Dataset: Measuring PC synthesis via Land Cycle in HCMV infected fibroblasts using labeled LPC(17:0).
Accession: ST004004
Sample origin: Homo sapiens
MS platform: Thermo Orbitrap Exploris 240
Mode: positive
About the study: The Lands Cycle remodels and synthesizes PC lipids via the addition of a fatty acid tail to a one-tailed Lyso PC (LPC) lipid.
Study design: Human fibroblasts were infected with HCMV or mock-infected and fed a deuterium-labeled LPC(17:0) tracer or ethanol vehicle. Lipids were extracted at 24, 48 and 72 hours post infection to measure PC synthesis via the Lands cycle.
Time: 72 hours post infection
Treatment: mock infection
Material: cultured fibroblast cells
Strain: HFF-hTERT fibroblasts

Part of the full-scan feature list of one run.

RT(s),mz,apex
359,776.2326,1.6e5
359,345.3363,1.1e5
359,474.3789,5.8e4
359,760.6092,5.7e4
360,781.6113,1.7e5
360,795.6667,8.5e4
360,773.5520,7.0e4
360,223.0637,6.6e4
360,599.3457,5.3e4
360,369.3516,4.9e4
360,1201.6977,4.7e4
360,739.5637,4.5e4
360,1197.6838,9.8e4
360,751.5666,7.4e4
360,642.2103,5.8e4
360,647.5121,4.2e4
361,761.5520,6.8e4
361,1192.6731,4.2e4
361,750.5297,3.9e4
362,540.4258,2.0e5
362,810.5414,4.0e4
363,853.7083,1.4e5
363,760.5487,1.2e5
363,750.5632,1.2e5
363,772.5488,1.1e5
363,606.4495,1.1e5
363,782.6150,8.0e4
363,792.5727,5.7e4
363,967.6325,1.7e5
363,962.6774,1.7e5
363,383.2836,1.1e5
363,996.6463,9.8e4
363,409.3289,9.4e4
363,527.1879,7.3e4
363,1018.6285,6.3e4
363,744.5173,4.4e4
363,386.2723,4.3e4
364,254.2842,1.3e5
364,323.2256,8.5e4
364,797.6060,8.4e4
